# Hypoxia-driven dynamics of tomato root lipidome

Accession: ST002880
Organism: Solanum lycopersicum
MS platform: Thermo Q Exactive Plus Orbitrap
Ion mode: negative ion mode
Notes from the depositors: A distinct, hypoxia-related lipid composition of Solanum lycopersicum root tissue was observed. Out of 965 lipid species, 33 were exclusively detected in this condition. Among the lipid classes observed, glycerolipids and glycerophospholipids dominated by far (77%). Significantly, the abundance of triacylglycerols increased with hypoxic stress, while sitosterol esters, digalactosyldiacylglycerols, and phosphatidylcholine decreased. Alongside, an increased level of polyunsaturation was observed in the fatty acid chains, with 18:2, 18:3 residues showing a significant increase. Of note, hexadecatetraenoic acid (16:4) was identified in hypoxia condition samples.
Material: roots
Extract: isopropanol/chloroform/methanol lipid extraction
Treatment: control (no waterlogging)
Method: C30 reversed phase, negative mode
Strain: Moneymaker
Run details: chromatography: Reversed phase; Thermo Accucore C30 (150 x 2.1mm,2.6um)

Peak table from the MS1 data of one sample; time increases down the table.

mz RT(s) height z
290.866 1376 7.5e4 -
143.034 1376 6.9e4 -
754.657 1377 2.1e5 1
113.023 1377 2.0e5 -
822.644 1377 1.5e5 1
180.972 1377 8.7e4 -
868.634 1377 7.7e4 1
115.915 1377 5.4e4 -
115.960 1377 5.4e4 -
248.960 1378 3.5e5 1
271.016 1378 1.8e5 -
112.980 1378 1.6e5 -
679.567 1378 7.8e4 1
137.034 1378 5.6e4 -
928.701 1379 1.9e5 1
599.541 1379 1.1e5 1
763.603 1379 8.6e4 1
112.981 1380 1.5e5 -
112.945 1382 1.1e5 -
113.023 1385 1.4e5 -
146.922 1386 1.5e5 -
113.023 1387 1.1e5 -
112.945 1390 8.0e4 -
983.732 1390 8.6e4 1
149.936 1390 3.6e5 -
113.987 1390 2.6e5 -
840.647 1390 1.1e5 1
113.022 1390 9.1e4 -
112.980 1391 9.4e4 -
112.980 1392 9.1e4 -
117.935 1394 1.9e5 -
991.745 1394 6.5e4 1
112.980 1395 1.4e5 -
116.919 1396 4.4e5 -
113.925 1397 1.7e5 -
726.662 1397 1.4e5 1
794.649 1397 5.9e4 1
852.648 1398 1.8e5 1
113.022 1398 1.1e5 -
113.024 1398 8.4e4 -
127.039 1398 6.1e4 -
159.978 1400 2.3e5 -
112.980 1400 1.9e5 -
599.541 1400 8.3e4 1
160.891 1400 6.5e4 -
134.894 1401 1.9e5 -
131.914 1401 1.3e5 -
142.928 1402 2.6e5 -
258.901 1402 2.4e5 -
113.023 1402 2.3e5 -
216.879 1402 1.8e5 -
117.918 1402 1.6e5 -
738.662 1402 1.1e5 -
136.890 1402 9.0e4 -
148.918 1402 7.2e4 -
184.889 1402 6.8e4 -
156.894 1402 6.5e4 -
259.901 1402 5.5e4 -
156.980 1403 3.9e5 -
113.925 1403 3.1e5 -
118.923 1403 2.5e5 -
219.878 1403 2.3e5 -
160.973 1403 2.2e5 -
271.016 1403 1.5e5 -
114.988 1403 1.4e5 -
130.928 1403 1.2e5 -
162.892 1403 9.7e4 -
190.887 1403 9.7e4 -
294.950 1403 9.1e4 -
336.855 1403 8.3e4 -
129.054 1403 7.7e4 -
222.878 1403 3.1e5 1
114.933 1403 2.0e5 -
180.972 1403 8.3e4 -
188.887 1403 6.4e4 -
118.935 1403 6.3e4 -
290.866 1403 5.8e4 -
117.927 1404 4.3e5 1
133.922 1404 2.4e5 1
101.932 1404 1.8e5 -
218.877 1404 1.1e5 -
248.960 1404 2.5e5 -
142.928 1404 2.3e5 -
916.701 1404 2.2e5 1
220.877 1404 1.9e5 -
213.910 1404 1.5e5 -
224.880 1404 1.3e5 -
145.930 1404 1.3e5 -
221.878 1404 1.2e5 -
197.962 1404 1.2e5 -
200.858 1404 9.6e4 -
210.916 1404 8.9e4 -
159.893 1404 6.8e4 -
187.888 1404 6.8e4 -
146.926 1404 6.8e4 -
806.649 1404 6.2e4 -
160.891 1404 6.1e4 -
739.665 1404 5.9e4 -
342.855 1404 5.6e4 -
189.920 1405 3.1e5 -
160.917 1405 2.0e5 -
158.990 1405 1.0e5 -
257.908 1405 5.4e4 -
333.856 1405 5.7e4 -
127.039 1406 5.7e4 -
112.946 1406 1.4e5 -
113.023 1407 2.1e5 -
116.920 1408 4.3e5 -
112.946 1411 1.8e5 -
134.893 1412 2.6e5 -
231.931 1412 2.0e5 -
112.980 1412 1.8e5 -
113.925 1412 1.7e5 -
146.922 1412 1.5e5 -
212.849 1412 7.0e4 -
113.023 1414 1.9e5 -
112.980 1415 1.7e5 -
146.922 1415 1.3e5 1
112.945 1417 1.4e5 -
434.372 1417 6.9e4 -
121.028 1418 1.5e5 -
143.070 1418 5.8e4 -
317.006 1419 5.7e4 -
112.945 1419 1.6e5 -
158.990 1419 7.7e4 -
113.925 1420 2.5e5 -
433.368 1420 2.1e5 -
726.662 1420 5.5e4 1
294.950 1421 8.2e4 1
248.960 1421 2.1e5 1
271.016 1421 1.7e5 1
197.962 1421 9.5e4 -
845.651 1422 6.1e4 1
112.981 1423 1.5e5 -
997.747 1423 7.1e4 1
738.662 1427 1.8e5 1
146.922 1428 1.7e5 -
112.981 1428 7.7e4 -
112.980 1429 9.9e4 -
112.944 1430 6.4e4 -
113.987 1431 3.0e5 -
828.649 1435 4.6e5 1
116.919 1435 4.5e5 -
117.935 1435 3.2e5 -
113.022 1435 2.0e5 -
112.980 1435 1.6e5 -
158.990 1436 9.8e4 -
113.925 1437 2.4e5 -
117.918 1438 1.3e5 -
663.572 1438 6.4e4 -
149.936 1439 4.1e5 -
271.016 1439 2.6e5 1
943.720 1439 9.9e4 1
112.980 1440 2.1e5 -
299.919 1440 6.5e4 -
942.717 1441 1.8e5 -
284.867 1441 5.9e4 -
127.039 1441 5.6e4 -
113.925 1441 2.8e5 -
280.898 1441 9.0e4 -
257.908 1441 6.9e4 -
287.866 1441 6.5e4 -
112.946 1442 1.9e5 -
290.866 1442 9.3e4 -
180.972 1442 9.2e4 -
342.855 1442 7.3e4 -
134.894 1443 2.3e5 -
119.106 1443 5.7e4 -
113.925 1444 3.2e5 -
113.023 1444 2.1e5 -
197.962 1444 1.6e5 -
187.888 1444 7.0e4 -
117.918 1445 2.0e5 -
228.905 1445 1.6e5 -
224.880 1445 1.4e5 -
218.877 1445 1.3e5 -
160.892 1445 9.0e4 -
160.978 1445 8.4e4 -
214.909 1445 7.5e4 -
145.926 1445 7.4e4 -
330.857 1445 6.8e4 -
160.934 1445 6.0e4 -
341.857 1445 5.7e4 -
159.978 1445 2.5e5 -
131.914 1445 1.3e5 1
100.924 1446 1.8e5 1
156.894 1446 7.0e4 -
184.889 1446 6.5e4 -
149.936 1447 4.2e5 -
258.901 1447 3.6e5 -
189.920 1447 2.9e5 -
133.922 1447 2.8e5 -
114.933 1447 2.3e5 -
216.879 1447 1.9e5 -
112.989 1447 1.5e5 -
121.028 1447 1.5e5 1
190.887 1447 1.0e5 -
334.855 1447 8.4e4 -
134.920 1447 8.3e4 -
319.872 1447 8.2e4 -
188.887 1447 7.0e4 -
871.667 1447 6.4e4 -
236.930 1447 5.4e4 -
156.980 1448 4.0e5 -
113.925 1448 3.6e5 -
222.878 1448 3.2e5 -
142.928 1448 2.9e5 -
160.917 1448 2.4e5 -
220.877 1448 2.2e5 -
101.932 1448 2.1e5 -
219.878 1448 1.9e5 -
130.928 1448 1.5e5 -
145.930 1448 1.4e5 -
210.916 1448 1.3e5 -
221.878 1448 1.3e5 -
162.892 1448 1.0e5 -
333.856 1448 7.3e4 -
288.865 1448 6.6e4 -
101.923 1448 5.8e4 -
256.906 1448 5.3e4 -
134.893 1449 3.6e5 -
118.923 1449 3.5e5 -
433.368 1449 2.7e5 1
213.910 1449 2.3e5 -
117.918 1449 2.2e5 -
200.858 1449 1.5e5 -
136.890 1449 1.2e5 -
259.900 1449 8.4e4 -
927.729 1449 6.8e4 1
335.856 1449 5.4e4 -
100.924 1450 1.9e5 1
336.855 1450 1.0e5 -
118.935 1450 8.6e4 -
115.915 1450 5.6e4 -
294.950 1451 1.3e5 1
639.572 1451 7.8e4 1
113.925 1451 3.2e5 -
160.973 1451 2.3e5 -
112.980 1451 2.2e5 -
261.914 1451 1.3e5 -
317.006 1451 6.5e4 -
158.967 1451 5.6e4 -
112.981 1452 1.9e5 -
117.018 1452 9.2e4 -
137.034 1452 6.0e4 -
113.023 1453 2.1e5 -
112.944 1453 1.4e5 -
722.666 1454 5.7e4 1
112.946 1454 1.8e5 -
112.987 1454 1.7e5 -
209.849 1454 6.0e4 -
158.990 1455 1.1e5 -
206.850 1455 5.6e4 -
212.849 1455 7.8e4 -
210.848 1455 5.5e4 -
116.920 1456 4.4e5 -
683.598 1457 1.8e5 1
752.677 1458 9.5e4 1
113.023 1459 1.7e5 -
886.686 1461 4.1e5 1
112.981 1461 1.1e5 -
861.678 1464 7.5e4 1
113.987 1465 4.4e5 -
134.893 1465 1.0e5 -
859.667 1466 3.2e5 1
146.922 1467 1.5e5 -
663.572 1467 1.2e5 1
112.944 1470 1.7e5 -
134.893 1472 4.5e5 -
113.023 1472 2.4e5 -
112.987 1472 2.2e5 -
117.918 1472 1.7e5 -
158.990 1472 1.2e5 -
740.678 1472 1.1e5 1
147.920 1472 9.4e4 -
118.935 1472 7.7e4 -
330.857 1472 7.5e4 -
156.980 1473 4.0e5 -
113.925 1473 3.0e5 -
159.978 1473 2.7e5 -
133.922 1473 2.5e5 1
189.920 1473 2.4e5 -
160.973 1473 2.2e5 -
639.572 1473 1.3e5 1
131.914 1473 1.3e5 -
130.928 1473 1.2e5 -
259.900 1473 1.0e5 -
112.978 1473 5.4e4 -
112.980 1474 2.4e5 -
333.856 1474 8.8e4 -
338.858 1474 6.5e4 -
101.923 1474 5.5e4 -
112.946 1475 1.9e5 -
113.023 1477 2.3e5 -
200.858 1477 1.7e5 -
112.980 1480 2.3e5 -
842.664 1480 7.2e4 1
112.946 1481 1.9e5 -
208.848 1481 6.0e4 -
335.856 1482 7.1e4 -
145.930 1485 1.2e5 -
100.945 1485 6.5e4 -
142.928 1486 2.7e5 -
112.980 1486 2.2e5 -
210.916 1486 1.4e5 -
334.854 1486 9.1e4 -
256.906 1486 5.5e4 -
149.936 1487 4.7e5 -
258.901 1487 4.2e5 -
118.923 1487 3.0e5 -
112.945 1487 2.0e5 -
101.932 1487 1.9e5 1
214.909 1487 6.0e4 -
113.925 1487 3.0e5 -
174.955 1487 2.6e5 1
113.022 1487 2.3e5 -
114.933 1487 2.3e5 -
182.988 1487 1.2e5 -
235.085 1487 1.1e5 -
180.972 1487 1.0e5 -
317.006 1487 8.0e4 -
134.920 1487 7.3e4 -
156.894 1487 6.2e4 -
299.919 1487 5.9e4 -
236.930 1487 5.7e4 -
127.039 1487 5.4e4 -
160.978 1488 9.6e4 -
434.372 1488 8.9e4 1
148.918 1488 8.7e4 -
844.739 1488 6.8e4 1
194.929 1488 6.0e4 -
899.697 1489 6.4e4 1
653.588 1490 6.3e4 1
885.682 1491 3.2e5 1
873.683 1492 1.1e5 1
113.023 1493 2.1e5 -
138.018 1493 1.5e5 -
197.962 1494 1.8e5 -
176.912 1494 5.8e4 -
113.925 1495 2.3e5 -
294.950 1495 1.9e5 -
112.946 1495 1.8e5 -
228.905 1495 1.6e5 -
271.016 1497 3.1e5 -
280.898 1497 1.4e5 -
319.873 1497 6.7e4 -
287.866 1497 5.9e4 -
288.865 1497 5.9e4 -
113.925 1497 2.6e5 -
113.023 1497 2.5e5 -
213.910 1497 2.4e5 -
336.855 1497 1.3e5 -
227.981 1497 1.0e5 1
290.866 1497 1.0e5 -
284.867 1497 6.9e4 -
134.920 1497 6.0e4 -
256.906 1497 5.3e4 -
112.981 1499 2.1e5 -
112.980 1499 2.3e5 -
722.471 1502 6.4e4 2
868.680 1503 5.3e4 1
239.059 1505 1.4e5 -
113.023 1506 2.0e5 -
313.079 1506 9.5e4 1
165.040 1507 6.9e4 -
113.925 1508 1.6e5 -
222.878 1510 4.1e5 -
220.877 1510 2.7e5 -
216.879 1510 2.7e5 -
219.878 1510 2.5e5 -
899.698 1510 2.3e5 1
218.877 1510 1.8e5 -
224.880 1510 1.8e5 -
146.922 1510 1.6e5 -
221.878 1510 1.6e5 -
190.887 1510 1.2e5 -
188.887 1510 9.0e4 -
187.888 1510 8.7e4 -
184.889 1510 7.8e4 -
196.921 1510 6.5e4 -
214.851 1510 5.8e4 -
134.893 1513 4.2e5 -
113.023 1513 1.9e5 -
112.947 1513 6.4e4 -
243.953 1513 6.4e4 -
113.925 1514 2.0e5 -
112.946 1514 2.0e5 -
146.922 1514 1.3e5 -
887.698 1517 4.5e5 1
856.680 1517 1.2e5 1
731.634 1517 1.7e5 1
113.023 1519 2.3e5 -
642.109 1519 5.5e4 1
149.936 1519 4.1e5 1
639.572 1519 2.9e5 1
112.980 1519 2.2e5 -
112.945 1520 2.2e5 -
135.893 1520 7.2e4 -
755.581 1521 1.6e5 1
150.888 1522 5.4e4 -
